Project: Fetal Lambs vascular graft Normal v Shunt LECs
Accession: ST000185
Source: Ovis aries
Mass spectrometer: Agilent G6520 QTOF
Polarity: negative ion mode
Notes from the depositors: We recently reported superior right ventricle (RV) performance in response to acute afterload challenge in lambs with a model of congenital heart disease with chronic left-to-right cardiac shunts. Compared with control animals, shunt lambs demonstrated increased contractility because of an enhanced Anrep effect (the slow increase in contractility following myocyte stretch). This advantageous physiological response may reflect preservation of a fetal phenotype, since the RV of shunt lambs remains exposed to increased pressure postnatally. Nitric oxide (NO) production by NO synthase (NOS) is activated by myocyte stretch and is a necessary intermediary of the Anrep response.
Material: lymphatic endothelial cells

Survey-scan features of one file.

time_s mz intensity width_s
149 136.937 2.2e3 20
149 174.953 1.3e3 5
149 422.886 1.3e3 8
149 290.974 1.1e3 12
149 896.016 1.1e3 36
149 440.854 9.1e2 14
151 192.881 2.0e3 48
151 436.885 1.4e3 14
151 418.892 1.3e3 17
151 153.012 1.2e3 15
151 446.908 9.6e2 14
152 194.878 2.3e3 118
152 297.152 2.0e3 11
152 229.947 1.6e3 22
152 430.911 1.6e3 27
152 194.937 1.5e3 13
152 502.953 1.5e3 15
152 263.044 1.3e3 4
152 420.885 1.3e3 28
152 492.931 1.3e3 31
152 176.986 1.2e3 19
152 301.992 1.1e3 20
152 155.947 9.5e2 20
152 755.987 9.4e2 23
152 1022.057 8.9e2 27
153 188.008 2.1e3 27
153 286.976 2.0e3 18
153 500.954 1.4e3 12
153 235.035 1.4e3 9
153 326.186 1.4e3 13
153 363.010 1.3e3 18
153 338.970 1.1e3 36
153 520.929 1.0e3 26
154 295.228 2.3e3 22
154 1033.987 2.3e3 73
154 280.948 1.8e3 6
154 326.191 1.1e3 14
154 506.933 9.3e2 23
154 857.970 9.2e2 13
155 445.187 1.9e3 27
155 1032.984 1.6e3 29
155 187.095 1.5e3 23
155 196.876 1.5e3 31
155 116.959 1.4e3 9
155 504.952 1.3e3 12
155 269.245 1.3e3 22
155 184.963 1.3e3 25
155 241.216 1.3e3 71
155 156.945 9.5e2 14
155 159.015 9.1e2 17
155 755.978 9.0e2 12
155 320.235 8.9e2 16
156 220.921 2.2e3 15
156 193.033 1.9e3 11
156 203.904 1.7e3 20
156 478.909 1.3e3 17
156 262.931 1.2e3 14
156 160.915 1.1e3 28
156 292.201 1.1e3 20
156 317.080 1.1e3 25
156 783.008 1.1e3 21
156 1042.033 1.0e3 33
156 303.992 8.9e2 29
157 361.012 2.2e3 25
157 434.897 1.5e3 15
157 211.134 1.5e3 14
157 290.967 1.1e3 11
157 857.977 1.0e3 10
157 185.153 1.0e3 19
157 827.987 1.0e3 50
157 419.889 9.9e2 17
157 115.039 9.5e2 38
157 340.202 9.3e2 6
158 182.965 2.4e3 42
158 339.200 2.4e3 24
158 199.170 2.1e3 109
158 994.031 2.0e3 31
158 129.091 1.9e3 46
158 727.993 1.8e3 44
158 432.903 1.6e3 21
158 158.919 1.2e3 30
158 289.970 1.1e3 20
158 373.258 1.1e3 11
158 207.899 1.0e3 5
158 313.233 9.8e2 9
159 867.002 2.2e3 26
159 202.987 2.1e3 15
159 297.243 2.1e3 26
159 288.975 1.5e3 24
159 490.939 1.4e3 20
159 184.960 1.3e3 8
159 336.975 1.3e3 12
159 466.896 1.2e3 10
159 269.247 1.1e3 15
159 205.901 1.1e3 20
159 335.224 1.0e3 22
159 421.884 1.0e3 12
159 110.977 9.4e2 15
159 1186.149 9.3e2 92
160 171.102 2.4e3 21
160 284.266 2.2e3 27
160 279.051 2.0e3 11
160 293.192 1.9e3 10
160 1008.027 1.8e3 47
160 287.972 1.8e3 23
160 297.153 1.7e3 10
160 249.150 1.6e3 17
160 91.035 1.5e3 8
160 418.892 1.5e3 5
160 1006.022 1.5e3 32
160 343.247 1.4e3 18
160 280.050 1.3e3 9
160 307.197 1.2e3 32
160 129.053 1.2e3 24
160 1036.071 1.1e3 45
160 416.897 1.1e3 7
160 303.988 1.1e3 17
160 999.922 1.1e3 10
160 1001.916 9.4e2 9
161 301.216 1.5e3 28
161 321.211 1.2e3 10
161 394.840 9.8e2 12
161 357.262 9.2e2 8
162 313.042 2.1e3 9
162 566.346 1.1e3 4
162 458.924 1.0e3 5
162 844.952 9.9e2 9
162 226.954 8.7e2 9
163 203.020 1.7e3 9
163 540.327 1.6e3 5
163 794.946 1.5e3 5
163 894.946 1.3e3 6
163 564.329 1.2e3 5
163 944.937 1.2e3 4
163 150.002 1.0e3 11
164 744.952 1.5e3 5
164 264.160 1.2e3 9
165 241.071 1.8e3 23
165 694.955 1.8e3 5
165 438.857 1.3e3 102
165 480.962 9.3e2 8
166 350.844 9.5e2 26
167 644.955 1.2e3 6
167 440.850 9.8e2 13
168 424.839 1.0e3 8
168 448.889 8.7e2 18
169 484.937 1.1e3 17
169 130.992 1.0e3 13
170 191.056 1.3e3 7
170 171.102 1.1e3 16
170 388.816 8.9e2 16
170 494.949 8.9e2 6
171 544.966 1.3e3 23
171 412.845 1.1e3 10
171 435.153 1.1e3 29
173 323.012 1.3e3 21
174 434.889 9.4e2 8
174 380.980 9.2e2 8
174 444.945 9.1e2 10
175 187.007 1.7e3 10
175 161.002 1.0e3 17
176 230.984 1.2e3 11
176 341.105 1.1e3 35
176 434.876 1.0e3 13
177 193.030 2.2e3 12
177 280.988 1.4e3 10
177 165.002 1.0e3 19
178 380.973 8.8e2 11
179 280.982 1.4e3 16
179 342.961 1.2e3 30
179 180.999 1.1e3 7
179 241.973 9.0e2 45
180 135.971 1.6e3 83
180 246.043 1.3e3 7
180 341.109 1.1e3 24
180 202.026 9.5e2 6
181 421.132 1.4e3 30
181 468.901 9.1e2 12
182 794.948 9.1e2 26
183 256.092 2.0e3 35
183 254.900 1.7e3 77
183 436.859 1.2e3 13
183 192.884 1.1e3 6
183 420.881 9.3e2 14
184 978.982 1.6e3 10
185 285.099 1.5e3 29
185 218.930 1.1e3 7
186 192.881 1.8e3 9
186 230.987 1.4e3 8
186 208.069 1.1e3 9
186 209.004 9.5e2 14
187 445.192 1.1e3 8
187 342.957 1.1e3 11
187 295.228 1.0e3 13
187 222.025 1.0e3 25
188 277.206 1.2e3 31
188 249.152 9.0e2 5
189 396.219 1.1e3 19
190 284.269 1.8e3 14
190 391.014 1.3e3 111
191 429.126 1.3e3 37
191 323.005 1.1e3 16
191 180.995 1.1e3 14
191 184.959 1.1e3 9
191 165.005 1.0e3 10
193 203.018 1.4e3 19
193 208.072 1.3e3 61
193 436.859 1.3e3 23
193 177.039 9.4e2 20
194 138.019 1.1e3 55
194 189.001 8.7e2 24
195 202.988 2.0e3 21
195 191.056 1.3e3 28
196 161.003 9.5e2 36
196 170.833 9.4e2 33
197 192.883 1.5e3 17
197 285.102 1.2e3 5
197 249.152 1.0e3 9
198 618.474 1.7e3 12
198 439.269 1.5e3 9
198 230.985 1.4e3 17
198 473.262 1.1e3 14
198 396.232 9.2e2 10
199 395.246 2.1e3 12
199 335.226 1.6e3 11
199 469.279 1.3e3 10
199 218.926 1.2e3 19
200 323.011 1.2e3 34
200 544.960 9.4e2 25
200 465.297 8.8e2 6
200 468.883 8.7e2 10
202 203.007 1.7e3 9
202 121.035 1.3e3 16
203 425.255 1.9e3 15
203 445.194 1.2e3 11
203 396.222 1.0e3 23
205 201.111 1.5e3 42
205 499.293 1.5e3 17
205 165.001 1.1e3 19
205 194.937 9.9e2 42
206 216.925 1.3e3 36
206 235.180 1.2e3 27
206 544.965 1.0e3 21
207 230.983 1.1e3 12
207 543.312 8.8e2 12
209 182.964 1.7e3 33
209 485.277 1.4e3 20
209 503.247 1.0e3 10
211 130.992 1.5e3 36
211 395.389 1.4e3 16
211 323.005 1.3e3 10
211 867.009 1.1e3 12
211 693.492 1.0e3 19
211 489.239 9.8e2 16
211 529.303 9.2e2 18
211 434.873 8.8e2 9
212 432.903 1.1e3 22
212 475.222 1.1e3 4
212 339.321 8.8e2 5
213 340.203 1.4e3 15
213 398.229 1.2e3 13
213 233.045 9.5e2 20
214 381.372 1.6e3 19
214 241.217 1.4e3 28
214 165.005 1.1e3 8
215 277.209 1.1e3 14
215 412.844 1.1e3 12
216 208.070 1.3e3 68
216 184.961 1.2e3 29
216 434.883 9.4e2 14
218 130.989 1.1e3 7
218 183.007 1.0e3 10
218 277.202 1.0e3 10
218 160.916 8.9e2 38
219 201.114 1.4e3 30
219 361.007 8.9e2 9
220 243.968 1.6e3 76
220 285.094 1.2e3 5
220 192.884 1.1e3 10
220 365.017 9.5e2 37
220 135.046 9.4e2 37
220 406.868 9.2e2 17
221 353.342 1.7e3 20
221 535.259 1.6e3 15
221 475.222 1.3e3 12
221 327.184 1.2e3 13
222 341.105 1.4e3 21
222 143.031 1.1e3 59
222 222.026 1.0e3 22
223 246.045 1.4e3 39
223 61.989 1.2e3 31
223 183.011 1.1e3 11
224 429.129 1.6e3 52
224 521.242 1.4e3 16
224 484.943 1.1e3 25
224 340.328 9.5e2 22
224 351.231 9.3e2 13
224 233.045 9.3e2 7
224 342.957 9.1e2 14
225 325.309 1.8e3 23
225 249.975 1.5e3 81
225 285.102 1.4e3 6
225 436.865 1.3e3 30
225 241.971 9.3e2 6
226 203.004 1.7e3 17
226 908.053 1.3e3 134
226 183.007 8.8e2 9
227 412.850 1.2e3 15
227 196.876 1.1e3 15
228 361.012 1.2e3 42
228 313.168 1.0e3 15
228 213.181 8.9e2 12
229 402.976 1.0e3 41
229 249.154 1.0e3 15
229 241.974 9.6e2 43
230 285.098 1.6e3 16
230 396.216 9.1e2 91
230 352.849 8.8e2 10
231 239.067 1.9e3 13
231 202.029 1.1e3 58
232 325.312 1.8e3 10
232 277.206 1.1e3 6
232 295.232 9.7e2 10
233 445.186 1.2e3 13
233 342.962 1.1e3 28
234 193.032 2.3e3 26
234 209.005 9.5e2 35
234 406.862 9.4e2 9
235 216.925 1.3e3 35
235 196.875 1.3e3 37
235 275.168 1.2e3 17
235 424.839 9.5e2 17
235 253.029 9.2e2 11
236 252.903 1.2e3 62
236 185.153 9.0e2 28
237 428.130 2.3e3 32
237 412.842 1.0e3 11
239 194.934 9.9e2 10
240 406.868 9.3e2 11
240 220.924 8.9e2 28
241 482.936 9.7e2 13
242 187.008 2.2e3 125
242 165.004 1.1e3 11
242 484.944 9.5e2 5
242 184.964 9.4e2 9
243 309.278 1.3e3 25
243 143.027 1.1e3 10
243 404.982 8.9e2 31
244 365.265 1.6e3 25
244 230.988 1.2e3 11
244 218.927 1.1e3 30
244 186.966 8.9e2 4
246 984.994 1.1e3 68
246 71.014 1.0e3 21
246 367.246 9.9e2 15
247 202.987 2.0e3 8
247 202.026 1.3e3 17
247 445.190 1.2e3 57
247 969.006 1.2e3 8
247 286.976 1.0e3 51
248 408.863 1.2e3 12
249 410.854 1.7e3 72
250 180.997 1.2e3 12
250 233.043 1.0e3 9
251 198.067 2.1e3 24
251 304.985 1.8e3 15
251 280.988 1.4e3 16
251 323.010 1.3e3 33
251 367.241 9.9e2 13
251 250.150 9.8e2 18
251 256.897 9.7e2 4
252 243.966 1.4e3 12
252 867.009 1.0e3 9
252 424.838 9.1e2 11
253 230.984 1.1e3 12
253 243.073 9.0e2 14
254 291.199 1.6e3 113
254 380.254 1.3e3 24
254 337.237 1.1e3 8
254 482.936 9.1e2 17
254 321.211 8.8e2 20
254 113.023 8.7e2 29
255 121.032 1.8e3 178
255 246.047 1.4e3 34
255 170.832 9.6e2 25
255 544.961 9.5e2 27
256 194.879 1.5e3 8
256 276.947 1.5e3 62
256 780.027 9.9e2 107
257 440.852 9.0e2 48
258 285.097 1.5e3 19
258 422.845 9.8e2 12
260 605.994 1.3e3 4
260 280.984 1.3e3 8
260 323.233 9.1e2 7
261 337.233 1.5e3 30
261 165.001 1.2e3 32
261 235.182 1.1e3 46
261 330.980 1.1e3 18
262 254.900 1.8e3 95
